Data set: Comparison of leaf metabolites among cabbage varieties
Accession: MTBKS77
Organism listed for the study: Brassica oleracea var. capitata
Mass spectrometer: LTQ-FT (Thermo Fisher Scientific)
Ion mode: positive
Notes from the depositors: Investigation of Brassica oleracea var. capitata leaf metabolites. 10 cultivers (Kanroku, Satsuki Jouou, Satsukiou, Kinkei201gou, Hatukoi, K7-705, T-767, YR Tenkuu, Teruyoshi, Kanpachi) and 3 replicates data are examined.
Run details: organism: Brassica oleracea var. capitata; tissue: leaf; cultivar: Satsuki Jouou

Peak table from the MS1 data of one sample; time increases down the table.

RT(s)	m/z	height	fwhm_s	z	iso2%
1514	737.228	9.0e5	11	1	11
1514	737.193	1.3e5	11	1	-
1524	619.276	8.2e4	9	-	-
1531	236.184	7.8e4	117	-	-
1533	707.218	4.4e5	10	1	6
1533	948.313	1.7e5	10	1	11
1533	707.186	6.4e4	8	1	-
1535	737.228	6.5e4	17	1	-
1537	235.180	3.5e5	46	-	-
1566	235.180	3.6e5	15	-	-
1594	235.180	3.6e5	28	-	-
1600	811.418	1.1e5	1540	-	-
1600	737.228	1.1e5	11	1	-
1600	469.353	6.4e4	236	-	-
1602	236.184	7.6e4	59	-	-
1660	235.180	3.8e5	70	-	-
1691	469.353	7.0e4	89	-	-
1712	235.180	3.7e5	19	-	-
1735	235.180	3.9e5	15	1	-
1742	469.353	6.3e4	120	-	-
1744	235.180	3.8e5	16	1	-
1755	810.415	2.4e5	1847	-	-
1757	609.270	5.5e4	913	-	-
1759	235.180	3.9e5	8	-	-
1765	235.180	3.7e5	20	-	-
1781	810.917	2.1e5	1780	-	-
1800	235.180	3.7e5	21	-	-
1812	379.038	7.9e4	170	-	-
1817	236.184	8.6e4	44	-	-
1833	235.180	4.0e5	42	-	-
1843	377.041	9.8e4	404	-	-
1848	236.184	8.3e4	35	-	-
1866	469.353	6.2e4	80	-	-
1879	235.180	4.1e5	39	1	-
1895	235.180	3.9e5	20	1	-
1909	609.256	8.6e4	1551	-	-
1917	380.032	1.7e5	522	-	-
1933	469.353	6.8e4	16	1	-
1935	236.184	8.4e4	52	-	-
1951	469.353	7.6e4	28	-	-
1959	235.180	3.6e5	12	-	-
1971	235.180	3.9e5	12	-	-
1975	469.353	6.5e4	12	-	-
1984	469.353	7.4e4	42	-	-
2000	235.180	4.2e5	26	1	-
2010	236.184	8.8e4	16	-	-
2022	316.284	1.8e5	7	-	-
2028	235.180	4.0e5	15	1	-
2035	236.184	7.8e4	10	-	-
2047	236.184	8.8e4	23	-	-
2053	235.180	4.3e5	15	-	-
2061	235.180	4.0e5	8	1	-
2063	1119.724	1.3e5	1030	-	-
2082	235.180	4.5e5	21	-	-
2094	318.300	1.3e5	7	1	-
2099	378.035	5.9e5	812	-	-
2099	235.180	4.6e5	23	-	-
2099	380.032	1.9e5	196	1	13
2107	236.184	9.4e4	61	-	-
2127	380.032	1.8e5	45	-	-
2148	235.180	4.4e5	31	-	-
2148	379.038	8.8e4	372	-	-
2158	677.374	8.4e4	12	1	-
2158	694.401	7.6e4	12	1	-
2168	235.180	4.4e5	17	-	-
2168	380.032	1.8e5	13	-	-
2179	236.184	1.0e5	57	-	-
2181	235.180	4.2e5	38	1	-
2185	404.206	1.4e5	9	-	-
2187	504.259	7.2e4	14	1	-
2187	762.211	5.7e4	10	-	-
2188	266.232	2.0e5	19	1	-
2188	380.032	1.7e5	20	-	-
2188	387.180	1.6e5	10	1	-
2188	249.206	8.0e4	13	1	-
2192	253.081	1.9e5	6	-	-
2193	639.258	7.7e4	12	1	-
2197	476.276	6.9e4	8	-	-
2197	378.039	5.7e4	25	-	-
2198	861.359	7.1e4	15	1	-
2200	253.085	7.3e6	7	1	1
2200	505.164	1.7e6	10	1	4
2200	253.081	1.2e6	13	1	4
2200	254.085	1.8e5	13	1	-
2200	294.112	7.9e4	10	-	-
2202	253.086	6.6e6	13	1	1
2203	235.181	3.9e5	7	-	-
2205	727.363	6.2e4	233	-	-
2212	266.232	5.9e4	45	-	-
2217	518.324	1.5e5	10	1	-
2220	235.180	4.3e5	14	1	-
2224	469.353	7.4e4	99	-	-
2224	235.176	7.1e4	11	-	-
2231	235.180	4.3e5	9	-	-
2231	476.277	1.0e5	7	1	-
2241	235.180	4.3e5	7	1	-
2252	518.324	3.8e5	9	1	-
2255	235.180	4.7e5	15	-	-
2257	380.032	1.7e5	56	-	-
2261	235.180	4.8e5	15	-	-
2267	236.184	1.1e5	41	-	-
2275	236.184	1.0e5	36	-	-
2278	379.038	8.6e4	59	-	-
2278	1120.728	5.5e4	654	-	-
2284	236.184	9.0e4	10	-	-
2288	380.032	1.8e5	17	1	-
2311	236.184	1.0e5	25	-	-
2311	540.946	8.8e4	365	-	-
2315	380.032	1.9e5	38	-	-
2317	378.040	5.6e4	11	-	-
2328	469.353	6.1e4	35	-	-
2332	235.180	4.8e5	17	1	-
2332	377.041	1.1e5	542	-	-
2332	236.184	1.1e5	40	-	-
2334	810.398	5.7e4	144	-	-
2342	235.180	4.6e5	13	-	-
2342	380.032	1.8e5	15	-	-
2355	520.339	8.3e4	12	-	-
2357	1118.722	2.0e5	917	-	-
2359	235.180	4.8e5	31	-	-
2359	376.042	5.9e4	31	-	-
2361	378.035	6.2e5	183	-	-
2361	380.032	1.9e5	19	-	-
2370	478.292	8.7e4	12	1	-
2384	376.043	5.4e4	7	-	-
2393	378.035	6.2e5	25	-	-
2393	236.184	1.1e5	72	-	-
2393	540.612	1.1e5	304	-	-
2395	520.339	2.1e5	12	1	-
2397	236.184	1.1e5	11	-	-
2404	380.032	1.8e5	52	-	-
2406	469.353	6.4e4	21	-	-
2414	469.353	6.1e4	25	-	-
2416	380.032	1.7e5	12	-	-
2418	378.035	5.8e5	9	-	-
2426	833.518	5.7e4	427	-	-
2428	378.035	6.3e5	10	-	-
2428	380.032	1.8e5	11	-	-
2429	415.211	3.8e5	11	-	-
2429	432.238	3.7e5	14	1	-
2429	532.290	1.6e5	16	1	-
2429	790.242	1.1e5	12	1	84
2429	846.443	9.5e4	9	1	-
2431	1023.485	8.2e4	11	1	-
2434	236.184	1.1e5	8	-	-
2442	236.184	1.0e5	7	-	-
2446	378.035	6.7e5	37	-	-
2448	235.180	5.2e5	27	-	-
2448	380.032	2.0e5	15	-	-
2451	469.353	5.8e4	55	-	-
2455	236.184	1.2e5	61	-	-
2470	779.542	1.2e5	152	-	-
2470	339.345	7.3e4	64	-	-
2470	454.292	5.9e4	7	-	-
2472	235.180	5.0e5	8	-	-
2475	380.032	1.9e5	27	1	-
2475	338.339	5.9e4	143	-	-
2477	454.292	2.1e5	12	-	-
2478	378.035	6.7e5	29	-	-
2478	235.180	5.1e5	14	-	-
2480	1119.726	1.5e5	926	-	-
2485	778.539	2.3e5	172	-	-
2489	339.345	7.3e4	29	-	-
2489	376.043	5.6e4	12	1	-
2490	235.180	5.0e5	12	-	-
2497	338.341	2.7e5	161	-	-
2497	379.038	9.5e4	225	1	40
2502	236.184	1.1e5	34	1	-
2504	339.345	6.8e4	27	-	-
2506	378.035	5.9e5	15	-	-
2509	235.180	5.3e5	31	1	-
2509	496.340	2.8e5	13	1	-
2509	380.032	1.9e5	27	-	-
2511	469.353	5.5e4	29	-	-
2517	378.035	6.6e5	22	-	-
2517	376.043	6.6e4	27	1	-
2519	339.345	6.5e4	15	-	-
2524	380.032	1.9e5	14	1	-
2535	236.184	1.1e5	26	1	-
2536	378.035	6.1e5	10	-	-
2540	583.414	8.8e4	14	1	-
2540	480.308	8.2e4	16	1	-
2542	235.180	5.1e5	11	-	-
2554	380.032	1.9e5	25	-	-
2554	236.184	9.9e4	9	-	-
2559	380.032	2.0e5	30	-	-
2559	540.612	1.2e5	363	-	-
2559	376.042	6.6e4	46	-	-
2561	235.180	5.1e5	39	1	-
2576	522.355	8.5e4	19	1	-
2584	378.035	6.6e5	43	-	-
2585	236.184	1.0e5	10	-	-
2599	235.180	5.2e5	14	1	-
2599	380.032	1.9e5	25	-	-
2613	235.180	5.3e5	25	-	-
2615	380.032	1.9e5	23	-	-
2624	378.035	6.7e5	16	-	-
2624	709.480	1.5e5	569	-	-
2632	378.035	6.3e5	12	-	-
2632	235.180	5.2e5	8	-	-
